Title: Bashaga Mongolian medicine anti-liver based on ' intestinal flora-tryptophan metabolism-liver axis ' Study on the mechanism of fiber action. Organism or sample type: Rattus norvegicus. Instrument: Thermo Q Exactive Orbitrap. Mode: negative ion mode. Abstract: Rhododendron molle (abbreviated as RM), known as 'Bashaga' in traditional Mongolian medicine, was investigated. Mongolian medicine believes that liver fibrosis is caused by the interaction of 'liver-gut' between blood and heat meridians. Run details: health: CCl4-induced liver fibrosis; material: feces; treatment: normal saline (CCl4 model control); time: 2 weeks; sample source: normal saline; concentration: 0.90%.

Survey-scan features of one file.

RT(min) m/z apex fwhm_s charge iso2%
3.39 448.2818 1.4e5 9 - -
3.42 403.1417 4.2e5 19 - -
3.42 229.1078 3.8e5 23 - -
3.42 454.2664 3.8e5 21 - -
3.42 353.1272 3.7e5 13 - -
3.42 381.1589 3.7e5 15 - -
3.42 419.2111 3.7e5 15 - -
3.42 405.2495 3.6e5 30 - -
3.42 155.8646 3.4e5 26 - -
3.42 391.2707 3.4e5 30 - -
3.42 273.1345 3.3e5 11 - -
3.42 437.3021 3.0e5 9 - -
3.42 297.1342 3.0e5 32 - -
3.42 335.1171 2.9e5 26 - -
3.42 135.9699 2.8e5 30 - -
3.42 255.1237 2.8e5 17 - -
3.42 347.2076 2.6e5 15 - -
3.42 528.3263 2.4e5 21 - -
3.42 465.1799 2.3e5 26 - -
3.42 268.0646 2.3e5 13 - -
3.42 309.1350 2.3e5 23 - -
3.42 501.2169 2.3e5 26 - -
3.42 496.2408 2.1e5 13 - -
3.42 355.0868 2.1e5 9 - -
3.42 452.2507 2.1e5 30 - -
3.42 175.0967 2.0e5 15 - -
3.42 445.1534 1.9e5 19 - -
3.42 221.0850 1.9e5 21 - -
3.42 231.1599 1.9e5 11 - -
3.42 301.1109 1.8e5 28 - -
3.42 379.1430 1.7e5 28 - -
3.42 527.2682 1.7e5 21 - -
3.42 319.1303 1.5e5 25 - -
3.42 417.2131 1.5e5 26 - -
3.42 401.1637 1.5e5 32 - -
3.42 224.0925 1.5e5 15 - -
3.42 419.1847 1.4e5 15 - -
3.42 422.2034 1.4e5 11 - -
3.42 185.0811 1.4e5 15 - -
3.42 247.0646 1.2e5 25 - -
3.46 497.3124 3.9e5 23 1 -
3.46 449.1848 3.7e5 23 - -
3.46 247.1549 3.4e5 13 - -
3.46 429.1586 3.2e5 28 - -
3.46 351.1119 3.1e5 17 - -
3.46 473.1852 3.0e5 26 - -
3.46 311.1502 3.0e5 19 - -
3.46 571.2541 2.8e5 13 - -
3.46 503.2324 2.1e5 17 - -
3.46 653.3394 1.4e5 8 - -
3.46 453.2158 1.3e5 28 - -
3.49 135.0440 3.9e5 8 - -
3.49 367.0495 2.7e5 8 - -
3.49 437.2210 2.4e5 13 - -
3.49 337.1327 2.3e5 21 - -
3.49 471.1693 2.3e5 21 - -
3.49 163.0391 2.1e5 17 - -
3.49 513.3083 2.1e5 13 - -
3.49 523.2910 2.0e5 21 - -
3.49 261.1609 1.9e5 13 - -
3.49 541.2083 1.7e5 9 - -
3.49 599.1772 1.7e5 8 - -
3.49 430.2807 1.7e5 8 - -
3.49 489.1798 1.7e5 30 - -
3.49 553.3384 1.6e5 23 - -
3.49 197.0813 1.6e5 11 - -
3.49 433.2443 1.5e5 21 - -
3.49 443.1372 1.5e5 19 - -
3.49 597.1611 1.4e5 8 - -
3.49 559.2579 1.4e5 21 - -
3.49 377.1975 1.4e5 19 - -
3.49 321.1377 1.3e5 15 - -
3.49 499.1999 1.2e5 30 - -
3.49 417.2498 1.2e5 19 - -
3.49 423.2033 1.1e5 15 - -
3.49 603.3207 1.1e5 13 - -
3.49 553.3022 1.0e5 21 - -
3.49 419.2653 9.5e4 23 - -
3.53 315.1815 3.7e5 32 - -
3.53 369.2284 3.7e5 34 - -
3.53 415.1797 3.6e5 17 - -
3.53 401.2183 3.5e5 26 - -
3.53 525.3073 3.5e5 19 1 -
3.53 297.1707 3.5e5 15 - -
3.53 279.0910 3.3e5 11 - -
3.53 571.2195 3.3e5 13 - -
3.53 495.2960 3.1e5 19 - -
3.53 574.3055 3.0e5 11 - -
3.53 551.3233 2.9e5 11 - -
3.53 167.0340 2.8e5 13 - -
3.53 447.1694 2.8e5 23 - -
3.53 351.2179 2.6e5 28 - -
3.53 483.2063 2.5e5 15 - -
3.53 261.1131 2.5e5 15 - -
3.53 631.2398 2.4e5 21 - -
3.53 437.2541 2.4e5 21 - -
3.53 489.2707 2.1e5 15 - -
3.53 439.2697 2.1e5 19 - -
3.53 523.3274 2.0e5 24 - -
3.53 417.1954 1.8e5 30 - -
3.53 541.3384 1.8e5 15 - -
3.53 253.1445 1.7e5 21 - -
3.53 399.2025 1.7e5 36 - -
3.53 289.1116 1.6e5 11 - -
3.53 345.1922 1.6e5 21 - -
3.53 451.2004 1.6e5 28 - -
3.53 406.2082 1.6e5 17 - -
3.53 228.0746 1.6e5 23 - -
3.53 407.2077 1.5e5 23 - -
3.53 327.1815 1.5e5 21 - -
3.53 493.2804 1.4e5 28 - -
3.53 263.1287 1.3e5 13 - -
3.53 408.1775 1.3e5 32 - -
3.53 613.1925 1.3e5 13 - -
3.53 341.1602 1.3e5 21 - -
3.53 379.1766 1.3e5 21 - -
3.53 353.1970 1.2e5 11 - -
3.53 545.2792 9.5e4 23 - -
3.56 293.1065 3.8e5 8 - -
3.56 479.3015 3.7e5 24 - -
3.56 341.1970 3.7e5 28 - -
3.56 269.1395 3.1e5 26 - -
3.56 357.1921 3.0e5 34 - -
3.56 267.1603 2.8e5 21 - -
3.56 509.3120 2.6e5 26 - -
3.56 134.8640 2.6e5 23 - -
3.56 391.1039 2.4e5 11 - -
3.56 637.2765 2.4e5 17 - -
3.56 539.3225 2.3e5 19 - -
3.56 287.1289 2.2e5 6 - -
3.56 324.1325 2.2e5 13 - -
3.56 371.2440 2.2e5 37 - -
3.56 269.1760 2.2e5 11 - -
3.56 337.1661 2.2e5 13 - -
3.56 425.1855 2.0e5 17 - -
3.56 408.2238 2.0e5 15 - -
3.56 343.1765 2.0e5 11 - -
3.56 457.1901 2.0e5 15 - -
3.56 333.1379 1.9e5 21 - -
3.56 499.3285 1.6e5 23 - -
3.56 455.1750 1.6e5 17 - -
3.56 851.3858 1.5e5 13 - -
3.56 543.2633 1.5e5 17 - -
3.56 409.2595 1.5e5 17 - -
3.56 373.1304 1.5e5 28 - -
3.56 267.1238 1.5e5 32 - -
3.56 295.1551 1.2e5 28 - -
3.56 377.1617 1.1e5 23 - -
3.56 569.3331 1.1e5 11 - -
3.56 371.1163 8.8e4 28 - -
3.56 601.3049 8.7e4 17 - -
3.60 409.2233 4.1e5 19 1 -
3.60 469.2806 4.1e5 21 - -
3.60 645.2553 3.9e5 8 - -
3.60 349.2022 3.8e5 15 - -
3.60 500.2979 3.8e5 13 - -
3.60 651.2919 3.6e5 15 1 -
3.60 419.2436 2.6e5 26 1 -
3.60 279.1237 2.6e5 17 - -
3.60 445.3284 2.5e5 8 - -
3.60 629.2245 2.2e5 8 - -
3.60 373.1870 2.1e5 28 - -
3.60 461.3234 2.0e5 8 - -
3.60 575.2877 2.0e5 8 - -
3.60 503.3015 1.9e5 15 - -
3.60 259.1816 1.9e5 11 - -
3.60 325.2020 1.9e5 17 - -
3.60 507.2965 1.8e5 23 - -
3.60 450.2350 1.8e5 26 - -
3.60 395.2083 1.8e5 21 - -
3.60 944.3928 1.8e5 13 - -
3.60 483.2367 1.8e5 11 - -
3.60 445.2263 1.8e5 8 - -
3.60 413.1641 1.7e5 15 - -
3.60 537.3071 1.7e5 21 - -
3.60 329.1971 1.3e5 21 - -
3.60 557.2788 1.3e5 19 - -
3.60 438.2711 1.3e5 23 - -
3.60 355.2493 1.3e5 11 - -
3.60 435.2389 1.2e5 17 - -
3.60 542.3160 1.2e5 11 - -
3.60 521.3122 1.1e5 32 - -
3.60 555.3175 1.1e5 13 - -
3.60 371.2074 1.0e5 24 - -
3.60 465.2484 9.8e4 19 - -
3.60 415.2339 9.2e4 19 - -
3.60 371.1713 8.8e4 21 - -
3.60 397.2231 8.5e4 26 - -
3.64 419.0809 3.8e5 11 - -
3.64 339.1814 3.2e5 17 - -
3.64 599.2140 3.1e5 13 - -
3.64 407.1353 3.1e5 6 - -
3.64 687.2701 3.0e5 13 - -
3.64 615.2452 2.4e5 17 - -
3.64 515.3126 2.3e5 11 - -
3.64 482.2609 2.0e5 9 1 -
3.64 431.2296 1.9e5 11 - -
3.64 714.2877 1.8e5 9 - -
3.64 257.1759 1.1e5 9 - -
3.67 385.1329 3.9e5 9 - -
3.67 355.1223 3.9e5 9 - -
3.67 581.1665 3.0e5 13 - -
3.67 569.2030 1.8e5 17 - -
3.71 689.2864 3.6e5 9 - -
3.71 155.1068 3.1e5 11 - -
3.71 537.3436 3.0e5 13 - -
3.71 430.2268 2.9e5 15 - -
3.71 341.1034 2.6e5 9 - -
3.71 541.2464 2.1e5 24 - -
3.71 605.2982 1.6e5 17 - -
3.71 569.2786 1.5e5 28 - -
3.71 407.3013 1.4e5 9 - -
3.71 323.1248 1.1e5 13 - -
3.71 510.3153 1.1e5 15 - -
3.71 555.2247 1.0e5 19 - -
3.71 145.0859 9.5e4 6 - -
3.71 551.3590 9.3e4 11 - -
3.71 337.2024 9.1e4 11 - -
3.71 391.2128 7.3e4 30 - -
3.71 373.2234 5.9e4 22 - -
3.74 363.2384 1.7e5 11 - -
3.74 635.2612 1.2e5 13 - -
3.74 480.3051 1.1e5 24 - -
3.74 597.1973 1.0e5 11 - -
3.78 316.1350 3.6e5 19 - -
3.78 139.1118 3.4e5 9 - -
3.78 351.0850 3.3e5 9 - -
3.78 607.3138 2.7e5 11 1 -
3.78 505.3177 2.4e5 11 - -
3.78 401.2544 1.9e5 13 - -
3.78 558.3103 1.6e5 13 - -
3.78 255.1601 1.5e5 21 - -
3.78 144.0444 1.5e5 11 - -
3.78 379.2492 1.3e5 15 - -
3.78 411.2042 1.3e5 24 - -
3.78 406.1148 1.1e5 11 - -
3.78 354.2371 1.0e5 9 - -
3.78 370.2319 9.2e4 17 - -
3.81 440.2761 3.7e5 7 - -
3.81 377.2811 3.3e5 7 - -
3.81 585.2347 2.3e5 11 - -
3.81 257.0818 2.0e5 9 - -
3.81 413.2568 1.4e5 11 - -
3.81 236.0721 7.3e4 20 - -
3.85 193.0863 2.6e5 7 - -
3.85 191.8544 1.4e5 24 - -
3.85 149.9935 1.1e5 13 - -
3.85 129.9746 4.2e4 15 - -
3.89 213.1127 2.4e5 13 - -
3.89 399.1845 1.1e5 9 - -
3.89 303.1715 9.0e4 13 - -
3.92 535.3278 3.8e5 11 1 -
3.92 403.2491 3.4e5 15 1 -
3.92 466.2659 3.4e5 9 - -
3.92 459.2522 3.3e5 7 - -
3.92 393.2284 3.3e5 37 1 -
3.92 449.2545 3.0e5 11 - -
3.92 583.2186 2.8e5 11 - -
3.92 477.2858 2.7e5 32 - -
3.92 164.8352 2.5e5 17 - -
3.92 435.2750 2.3e5 13 - -
3.92 491.2638 2.3e5 9 - -
3.92 643.2397 2.3e5 9 - -
3.92 239.0922 2.2e5 15 - -
3.92 385.0931 2.1e5 13 - -
3.92 452.2740 2.0e5 9 - -
3.92 347.1508 1.9e5 24 - -
3.92 408.2240 1.9e5 11 - -
3.92 433.2593 1.9e5 15 - -
3.92 491.3017 1.8e5 30 - -
3.92 251.1288 1.8e5 11 - -
3.92 467.2316 1.7e5 15 - -
3.92 525.3436 1.7e5 13 - -
3.92 421.2263 1.6e5 11 - -
3.92 477.3224 1.6e5 11 - -
3.92 401.2334 1.6e5 17 - -
3.92 551.3588 1.6e5 13 - -
3.92 519.3172 1.4e5 7 - -
3.92 523.1992 1.4e5 7 - -
3.92 451.2351 1.3e5 9 - -
3.92 539.2676 1.2e5 9 - -
3.92 585.3101 1.1e5 11 - -
3.92 419.1723 1.1e5 11 - -
3.92 525.2528 1.1e5 15 - -
3.92 567.1874 1.1e5 17 - -
3.92 161.8748 9.4e4 11 - -
3.92 439.2698 9.0e4 11 - -
3.92 311.1867 8.6e4 22 - -
3.92 539.3586 8.3e4 24 - -
3.92 355.2129 8.3e4 24 - -
3.92 309.1708 7.2e4 11 - -
3.92 541.2844 7.0e4 15 - -
3.92 517.3007 6.8e4 15 - -
3.92 329.1408 6.6e4 13 - -
3.92 565.2475 6.3e4 15 - -
3.92 556.2944 3.9e4 9 - -
3.92 114.9328 3.4e4 26 - -
3.96 399.1474 9.5e4 7 - -
4.00 293.1395 1.7e5 15 - -
4.00 464.2188 1.6e5 7 - -
4.00 555.2990 1.3e5 9 - -
4.00 145.8611 1.2e5 31 - -
4.00 414.2324 7.0e4 11 - -
4.00 449.2905 6.5e4 33 - -
4.00 138.0186 6.4e4 7 - -
4.00 481.2803 6.2e4 24 - -
4.03 553.3201 3.9e5 6 - -
4.03 425.3025 3.6e5 9 - -
4.03 401.0878 3.5e5 6 - -
4.03 124.8900 3.4e5 22 - -
4.03 475.2685 3.0e5 13 1 -
4.03 473.3272 2.6e5 9 - -
4.03 361.2862 2.2e5 6 - -
4.03 537.1767 1.9e5 6 - -
4.03 503.3381 1.7e5 13 - -
4.03 245.0484 1.4e5 9 - -
4.03 473.0729 1.2e5 7 - -
4.03 316.1168 9.9e4 17 - -
4.03 486.2248 8.5e4 11 - -
4.03 193.0991 8.2e4 6 - -
4.03 519.2973 7.5e4 17 - -
4.03 131.0702 7.5e4 17 - -
4.03 259.1815 7.5e4 13 - -
4.03 462.2946 5.4e4 26 - -
4.03 455.2919 5.0e4 20 - -
4.07 215.1284 3.2e5 11 - -
4.07 134.0461 5.8e4 26 - -
4.10 336.8588 3.9e5 11 - -
4.10 224.9084 2.9e5 15 - -
4.10 307.8561 1.8e5 11 - -
4.10 308.8641 1.7e5 13 - -
4.10 551.1937 5.1e4 26 - -
4.14 581.2787 4.0e5 9 1 -
4.14 293.1066 4.0e5 9 - -
4.14 170.8832 3.8e5 20 - -
4.14 475.3066 3.4e5 9 - -
4.14 517.3169 2.9e5 15 1 -
4.14 461.2908 2.5e5 9 - -
4.14 497.3487 2.4e5 13 - -
4.14 159.8777 2.2e5 24 - -
4.14 347.1864 2.1e5 11 - -
4.14 355.2491 2.0e5 17 - -
4.14 176.8360 1.9e5 22 - -
4.14 178.8331 1.8e5 22 - -
4.14 519.3334 1.8e5 9 - -
4.14 493.3176 1.7e5 43 - -
4.14 377.2003 1.7e5 9 - -
4.14 489.2865 1.6e5 15 - -
4.14 813.4642 1.5e5 9 - -
4.14 185.8649 1.4e5 15 - -
4.14 473.2553 1.4e5 11 - -
4.14 225.9262 1.2e5 15 - -
4.14 331.0825 1.1e5 11 - -
4.14 166.8908 1.0e5 20 - -
4.14 357.2284 9.3e4 17 - -
4.14 341.1031 8.7e4 11 - -
4.14 465.2857 7.9e4 30 - -
4.14 447.2752 7.6e4 11 - -
4.14 403.1402 7.6e4 24 - -
4.14 139.8717 7.3e4 31 - -
4.14 441.2418 7.1e4 11 - -
4.14 120.8976 6.9e4 31 - -
4.14 321.1707 6.9e4 24 - -
4.14 153.8676 6.8e4 22 - -
4.14 349.1676 5.9e4 28 - -
4.14 219.8451 5.8e4 15 - -
4.14 278.6063 5.6e4 15 - -
4.14 463.2705 5.2e4 20 - -
4.14 333.1377 4.8e4 11 - -
4.14 335.1866 4.4e4 33 - -
4.14 324.1327 4.3e4 22 - -
4.18 315.1241 2.0e5 11 - -
4.18 299.0560 1.4e5 11 - -
4.25 420.1300 3.7e5 9 1 -
4.25 265.1445 2.2e5 11 - -
4.25 390.1195 2.1e5 9 - -
4.25 115.0387 4.7e4 18 - -
4.29 193.8148 3.9e5 13 - -
4.29 457.9549 3.8e5 7 - -
4.29 353.2333 3.5e5 13 - -
4.29 333.0901 3.4e5 7 - -
4.29 373.1689 3.2e5 11 1 -
4.29 343.2125 3.1e5 9 1 -
4.29 459.9518 2.9e5 7 - -
4.29 253.1443 2.7e5 31 - -
4.29 226.8235 2.3e5 31 - -
4.29 323.1862 2.1e5 11 - -
4.29 501.3224 2.0e5 11 1 -
4.29 551.2679 1.8e5 13 - -
4.29 345.1372 1.6e5 9 - -
4.29 611.2129 1.6e5 11 - -
4.29 528.3174 1.4e5 31 - -
4.29 395.2436 1.3e5 11 - -
4.29 367.2489 1.3e5 18 - -
4.29 519.9724 1.1e5 7 - -
4.29 111.0187 1.0e5 18 - -
4.29 361.2021 9.7e4 9 - -
4.29 122.0347 9.4e4 22 - -
4.29 203.7983 9.4e4 15 - -
4.29 483.2734 9.1e4 20 - -
